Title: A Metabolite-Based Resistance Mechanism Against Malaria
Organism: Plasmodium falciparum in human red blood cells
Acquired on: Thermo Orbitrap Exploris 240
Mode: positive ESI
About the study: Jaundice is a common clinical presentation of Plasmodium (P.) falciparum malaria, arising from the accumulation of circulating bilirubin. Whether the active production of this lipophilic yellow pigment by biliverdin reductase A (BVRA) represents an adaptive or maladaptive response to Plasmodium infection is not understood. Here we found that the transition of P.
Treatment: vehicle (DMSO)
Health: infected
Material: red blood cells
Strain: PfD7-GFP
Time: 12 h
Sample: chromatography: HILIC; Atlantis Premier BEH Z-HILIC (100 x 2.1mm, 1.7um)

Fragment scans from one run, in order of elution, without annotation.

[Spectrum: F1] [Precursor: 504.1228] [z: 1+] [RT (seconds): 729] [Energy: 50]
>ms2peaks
109.046 | 26.54
110.071 | 100.00
137.047 | 31.01
156.077 | 75.73
$$$$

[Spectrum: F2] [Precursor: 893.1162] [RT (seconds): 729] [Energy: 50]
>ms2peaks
110.071 | 100.00
120.081 | 33.15
129.102 | 35.86
601.434 | 23.55
$$$$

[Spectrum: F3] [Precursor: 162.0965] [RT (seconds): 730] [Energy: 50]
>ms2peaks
87.074 | 11.27
98.061 | 6.81
100.077 | 8.09
115.088 | 100.00
162.097 | 14.48
$$$$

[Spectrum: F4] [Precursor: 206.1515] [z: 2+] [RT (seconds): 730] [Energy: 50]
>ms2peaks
54.335 | 4.49
58.065 | 33.64
60.081 | 11.04
70.065 | 12.71
84.080 | 34.89
184.157 | 8.64
206.152 | 100.00
241.156 | 11.19
$$$$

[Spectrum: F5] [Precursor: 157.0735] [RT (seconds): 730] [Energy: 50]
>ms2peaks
83.061 | 4.73
84.063 | 10.00
94.048 | 7.06
95.060 | 3.10
96.064 | 7.28
110.071 | 23.83
111.075 | 100.00
$$$$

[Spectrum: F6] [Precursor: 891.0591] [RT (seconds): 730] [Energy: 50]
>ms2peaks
767.450 | 100.00
854.503 | 89.64
$$$$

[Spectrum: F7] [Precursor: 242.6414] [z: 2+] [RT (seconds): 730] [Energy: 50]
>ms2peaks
58.065 | 73.00
67.054 | 17.53
70.065 | 9.00
74.024 | 22.50
76.323 | 10.32
84.081 | 100.00
88.039 | 54.35
96.861 | 8.44
98.078 | 9.34
134.045 | 12.14
152.593 | 7.97
153.613 | 21.36
185.128 | 10.50
195.113 | 12.29
240.170 | 42.90
242.642 | 24.29
248.325 | 10.53
306.218 | 32.50
351.238 | 12.05
369.250 | 12.35
418.889 | 9.16
445.553 | 10.31
$$$$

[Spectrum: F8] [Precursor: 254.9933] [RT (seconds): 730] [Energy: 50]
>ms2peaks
127.035 | 66.46
155.998 | 74.17
164.999 | 100.00
183.009 | 95.80
$$$$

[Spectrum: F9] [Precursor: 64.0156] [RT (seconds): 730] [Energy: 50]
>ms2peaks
41.849 | 87.27
43.002 | 93.37
43.384 | 100.00
43.926 | 89.14
44.161 | 82.70
45.226 | 82.26
46.005 | 75.82
46.892 | 92.78
46.923 | 94.35
48.476 | 92.19
49.747 | 80.88
51.614 | 86.00
52.014 | 73.46
52.462 | 84.32
52.950 | 76.36
53.153 | 89.53
53.317 | 95.72
53.809 | 83.00
54.283 | 86.54
54.747 | 87.03
55.939 | 80.88
58.834 | 83.98
60.084 | 75.87
$$$$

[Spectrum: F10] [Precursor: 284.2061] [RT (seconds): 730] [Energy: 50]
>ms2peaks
53.305 | 79.69
56.758 | 81.01
82.725 | 81.74
127.177 | 81.30
180.202 | 100.00
$$$$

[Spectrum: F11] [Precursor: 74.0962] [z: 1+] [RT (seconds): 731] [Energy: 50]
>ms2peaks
46.065 | 10.09
74.096 | 100.00
$$$$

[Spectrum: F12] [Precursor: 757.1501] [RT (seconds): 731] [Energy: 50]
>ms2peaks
84.080 | 58.64
110.071 | 100.00
665.533 | 62.01
702.669 | 76.51
$$$$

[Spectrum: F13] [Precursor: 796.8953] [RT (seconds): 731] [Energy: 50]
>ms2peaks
2863.478 | 73.73
4363.750 | 96.48
4444.884 | 100.00
$$$$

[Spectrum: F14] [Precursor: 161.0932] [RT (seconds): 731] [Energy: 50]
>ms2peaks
43.419 | 19.86
68.406 | 22.91
89.110 | 21.00
94.559 | 20.08
104.461 | 21.64
114.084 | 100.00
115.088 | 43.02
146.757 | 19.60
159.337 | 20.30
$$$$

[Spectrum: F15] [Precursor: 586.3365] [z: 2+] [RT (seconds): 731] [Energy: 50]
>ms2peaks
147.110 | 84.77
222.916 | 95.31
529.066 | 100.00
$$$$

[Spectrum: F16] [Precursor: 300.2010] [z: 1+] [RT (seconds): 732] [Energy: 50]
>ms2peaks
54.615 | 98.10
137.587 | 100.00
217.351 | 99.61
$$$$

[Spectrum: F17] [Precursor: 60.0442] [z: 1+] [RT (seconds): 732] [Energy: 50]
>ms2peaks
42.034 | 1.52
43.018 | 40.53
60.044 | 100.00
$$$$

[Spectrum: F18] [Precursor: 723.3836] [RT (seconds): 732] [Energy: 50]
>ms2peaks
99.975 | 99.95
103.055 | 92.92
132.908 | 100.00
691.624 | 98.88
$$$$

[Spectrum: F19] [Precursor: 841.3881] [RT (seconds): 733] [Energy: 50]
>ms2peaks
401.163 | 100.00
505.879 | 94.25
$$$$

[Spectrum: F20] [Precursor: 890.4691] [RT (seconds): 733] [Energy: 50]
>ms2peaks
468.171 | 80.72
888.942 | 100.00
$$$$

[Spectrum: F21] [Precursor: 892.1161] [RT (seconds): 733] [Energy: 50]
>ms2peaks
110.071 | 100.00
132.065 | 31.45
191.209 | 29.57
876.164 | 42.63
$$$$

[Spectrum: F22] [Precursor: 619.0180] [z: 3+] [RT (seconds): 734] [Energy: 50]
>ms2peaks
193.338 | 75.98
228.432 | 73.63
383.529 | 78.27
953.357 | 100.00
$$$$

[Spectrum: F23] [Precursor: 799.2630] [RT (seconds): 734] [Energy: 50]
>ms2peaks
84.080 | 36.67
86.096 | 67.04
110.071 | 100.00
129.102 | 65.67
546.696 | 31.69
$$$$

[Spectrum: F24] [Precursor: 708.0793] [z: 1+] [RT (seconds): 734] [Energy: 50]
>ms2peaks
86.752 | 34.13
91.825 | 35.35
106.063 | 35.18
162.748 | 33.28
197.801 | 32.06
222.916 | 100.00
414.579 | 36.47
$$$$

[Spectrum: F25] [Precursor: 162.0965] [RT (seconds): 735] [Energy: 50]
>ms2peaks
86.066 | 3.82
87.074 | 9.87
98.061 | 6.15
100.077 | 6.12
115.088 | 100.00
162.097 | 12.99
$$$$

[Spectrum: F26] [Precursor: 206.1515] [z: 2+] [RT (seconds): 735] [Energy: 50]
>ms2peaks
52.350 | 5.72
54.060 | 7.82
58.065 | 34.57
60.081 | 8.01
70.065 | 17.20
77.569 | 6.47
80.611 | 6.95
84.081 | 36.21
145.665 | 6.63
148.145 | 6.32
182.890 | 6.66
206.152 | 100.00
232.698 | 6.62
241.154 | 7.89
313.459 | 6.51
329.312 | 7.04
335.312 | 7.54
$$$$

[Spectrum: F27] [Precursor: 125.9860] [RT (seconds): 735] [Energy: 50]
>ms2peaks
40.922 | 60.43
41.994 | 61.19
79.051 | 52.63
84.960 | 100.00
108.045 | 92.20
$$$$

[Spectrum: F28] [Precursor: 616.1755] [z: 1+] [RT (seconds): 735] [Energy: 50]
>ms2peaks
140.928 | 12.88
358.143 | 12.08
497.141 | 40.53
498.151 | 67.43
501.356 | 13.98
557.167 | 58.98
616.176 | 100.00
$$$$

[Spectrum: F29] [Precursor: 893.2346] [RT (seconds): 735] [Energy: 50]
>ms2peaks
110.071 | 100.00
120.080 | 27.42
314.719 | 29.42
337.858 | 24.22
$$$$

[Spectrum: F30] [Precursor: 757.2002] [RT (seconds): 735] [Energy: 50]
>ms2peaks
84.081 | 87.70
86.096 | 45.56
110.071 | 100.00
120.082 | 38.99
205.060 | 40.70
225.200 | 46.09
624.227 | 40.23
$$$$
